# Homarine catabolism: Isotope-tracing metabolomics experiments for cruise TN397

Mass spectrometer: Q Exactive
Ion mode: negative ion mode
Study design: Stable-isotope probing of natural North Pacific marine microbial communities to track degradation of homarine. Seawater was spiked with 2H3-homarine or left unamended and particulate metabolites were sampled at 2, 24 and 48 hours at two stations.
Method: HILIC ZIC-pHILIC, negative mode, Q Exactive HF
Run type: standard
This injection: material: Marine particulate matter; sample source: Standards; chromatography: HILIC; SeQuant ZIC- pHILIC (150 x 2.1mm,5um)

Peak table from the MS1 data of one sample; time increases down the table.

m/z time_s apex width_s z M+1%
149.0349 835 4.9e4 19 - -
153.0298 835 4.7e4 28 - -
168.0409 835 4.3e4 11 - -
99.0190 836 3.9e5 149 - -
200.0939 836 1.3e5 37 - -
79.0290 836 1.0e5 36 - -
110.0238 836 9.6e4 44 - -
200.0575 836 7.1e4 73 - -
255.1003 836 6.2e4 27 - -
96.0318 836 4.3e4 10 - -
151.0700 836 4.3e4 18 - -
123.0554 837 6.0e5 76 - -
95.0240 837 5.8e5 30 - -
110.0350 837 5.2e5 42 - -
111.0554 837 4.9e5 116 - -
107.0241 837 4.9e5 46 - -
93.0083 837 4.6e5 23 - -
65.9974 837 4.0e5 25 - -
175.0620 837 3.6e5 93 1 14
138.0665 837 3.2e5 27 - -
149.0461 837 3.2e5 46 - -
186.0781 837 3.2e5 46 - -
69.0083 837 3.1e5 26 - -
125.0347 837 2.7e5 27 - -
177.0777 837 2.6e5 46 - -
73.0158 837 2.5e5 8 - -
67.0289 837 2.5e5 87 - -
111.0190 837 2.4e5 72 - -
108.0557 837 2.1e5 46 - -
114.0187 837 2.0e5 28 - -
84.0193 837 2.0e5 26 - -
113.0347 837 1.9e5 44 - -
134.0715 837 1.9e5 43 - -
120.0194 837 1.6e5 49 - -
104.0244 837 1.6e5 26 - -
165.0776 837 1.6e5 34 - -
127.0504 837 1.5e5 21 - -
98.0349 837 1.5e5 24 - -
138.0301 837 1.5e5 25 - -
94.0036 837 1.5e5 14 - -
135.0303 837 1.4e5 13 - -
140.0457 837 1.4e5 43 - -
96.0081 837 1.4e5 58 - -
139.0505 837 1.3e5 32 - -
162.0779 837 1.2e5 26 - -
61.0358 837 1.2e5 17 - -
112.0393 837 1.1e5 8 - -
151.0506 837 1.1e5 18 - -
174.0780 837 1.0e5 10 - -
228.0891 837 9.0e4 47 - -
94.0400 837 8.7e4 35 - -
169.0514 837 8.6e4 16 - -
115.0139 837 7.4e4 31 - -
243.1003 837 7.3e4 7 - -
199.0735 837 7.3e4 47 - -
158.0353 837 7.2e4 22 - -
96.0193 837 5.5e4 18 - -
182.0468 837 4.4e4 14 - -
194.9058 837 4.3e4 8 - -
189.0779 838 2.7e5 41 - -
160.0510 838 2.2e5 47 - -
152.0459 838 1.7e5 29 - -
159.0306 838 7.9e4 16 - -
97.0033 838 7.4e4 36 - -
204.0889 838 7.2e4 32 - -
227.0689 838 5.8e4 35 - -
164.0572 838 5.1e4 21 - -
177.0413 838 5.0e4 46 - -
232.0842 838 4.5e4 11 - -
119.0479 838 4.5e4 5 - -
61.0090 839 5.6e4 30 - -
290.1191 839 5.0e4 6 - -
142.0403 840 9.0e4 47 - -
95.0604 840 8.9e4 43 - -
131.0435 840 5.2e4 22 - -
241.0845 840 5.1e4 21 - -
191.0935 841 9.6e4 31 - -
229.0845 841 5.9e4 50 - -
160.0703 841 5.5e4 13 - -
139.0617 841 5.4e4 33 - -
157.0116 841 5.3e4 16 - -
144.0196 841 4.8e4 5 - -
149.0826 841 4.6e4 8 - -
289.1159 841 3.7e5 12 - -
134.0463 841 6.2e4 23 - -
61.0270 842 8.4e4 35 - -
210.0594 842 6.0e4 44 - -
116.0245 843 2.7e5 57 - -
110.0431 843 1.9e5 51 - -
190.0730 843 1.7e5 38 - -
161.0827 843 1.7e5 33 - -
166.0616 843 1.6e5 46 - -
133.0592 843 1.5e5 51 - -
174.0668 843 1.1e5 41 - -
147.0305 843 1.1e5 21 - -
164.0824 843 1.1e5 28 - -
176.0461 843 8.7e4 15 - -
147.0557 843 6.7e4 67 - -
226.0735 844 5.8e4 14 - -
99.0553 844 5.7e4 71 - -
187.0815 844 4.2e4 20 - -
89.0134 845 2.4e5 104 - -
100.0030 845 9.6e4 53 - -
242.1049 845 6.4e4 17 - -
214.0807 845 5.7e4 22 - -
108.0193 848 3.9e5 47 - -
137.0348 848 1.9e5 102 - -
164.0459 848 1.6e5 26 - -
140.9648 848 1.1e5 69 - -
85.0396 848 8.7e4 16 - -
170.0467 848 8.0e4 36 - -
141.0298 848 7.4e4 34 - -
230.1048 848 6.7e4 47 - -
137.0712 848 6.2e4 29 - -
219.0885 848 4.5e4 11 - -
123.0191 849 1.2e5 103 - -
193.0728 849 9.0e4 21 - -
61.0040 849 7.4e4 18 - -
199.0622 849 7.2e4 27 - -
122.0714 849 6.7e4 41 - -
156.9425 849 4.9e4 59 - -
146.0716 850 2.7e5 47 - -
198.0783 850 2.5e5 19 - -
119.0242 850 2.3e5 18 - -
187.0622 850 2.2e5 47 - -
173.0827 850 2.1e5 49 - -
216.0890 850 1.9e5 20 - -
135.0555 850 1.9e5 44 - -
173.0464 850 1.9e5 43 - -
202.0733 850 1.8e5 46 - -
158.0466 850 1.6e5 27 - -
184.0625 850 1.4e5 21 - -
201.0780 850 1.3e5 21 - -
92.0325 850 1.2e5 50 - -
183.0672 850 1.2e5 23 - -
203.0936 850 9.7e4 29 - -
143.0355 850 9.0e4 13 - -
191.0571 850 8.6e4 20 - -
205.0730 850 7.9e4 24 - -
149.0543 850 7.5e4 75 - -
188.0938 850 6.4e4 47 - -
168.0772 850 5.6e4 14 - -
135.0384 850 5.5e4 18 - -
167.0569 850 5.4e4 29 - -
61.0367 850 5.4e4 7 - -
201.0891 850 5.3e4 20 - -
164.0653 850 5.2e4 69 - -
178.0730 850 5.1e4 22 - -
149.0349 850 5.1e4 15 - -
177.0412 850 4.7e4 34 - -
227.1052 850 4.5e4 23 - -
165.0408 850 4.3e4 11 - -
149.0826 850 4.3e4 14 - -
121.0510 851 6.0e5 12 - -
133.0511 851 5.8e5 93 - -
132.9835 851 5.3e5 119 - -
123.0554 851 5.2e5 18 - -
157.0513 851 5.0e5 47 - -
171.0671 851 4.8e5 50 - -
159.0670 851 4.8e5 132 - -
150.0666 851 4.6e5 147 1 8
97.0397 851 4.2e5 123 - -
147.0669 851 3.9e5 68 - -
121.0398 851 3.4e5 40 - -
162.0667 851 3.2e5 47 - -
144.0560 851 2.7e5 52 - -
96.0557 851 2.5e5 120 - -
172.0623 851 2.2e5 46 - -
111.0190 851 2.2e5 21 - -
146.0352 851 2.1e5 46 - -
156.0561 851 1.2e5 18 - -
150.0301 851 1.1e5 45 - -
107.0370 851 1.1e5 9 - -
188.0574 851 1.0e5 22 - -
112.0394 851 1.0e5 19 - -
115.0292 851 9.8e4 44 - -
213.0893 851 8.5e4 25 - -
93.0447 851 8.0e4 58 - -
126.0300 851 7.3e4 10 - -
241.0846 851 7.0e4 5 - -
141.0661 851 5.8e4 16 - -
207.0885 851 4.7e4 25 - -
103.0292 851 4.4e4 10 - -
100.0394 852 1.4e5 72 - -
119.0605 852 1.3e5 50 - -
211.0736 852 8.1e4 30 - -
172.0511 852 7.3e4 46 - -
218.0681 852 4.7e4 7 - -
126.0187 852 4.7e4 8 - -
109.0033 852 4.1e4 11 - -
256.9469 853 5.9e4 19 - -
61.0011 854 4.9e5 10 - -
61.0166 854 4.9e5 8 - -
133.9843 854 1.5e5 210 - -
129.0297 854 1.0e5 51 - -
115.0059 854 7.0e4 59 - -
203.0573 854 5.0e4 19 - -
126.0665 854 4.4e4 5 - -
176.0574 855 7.4e4 45 - -
127.0140 855 4.9e4 10 - -
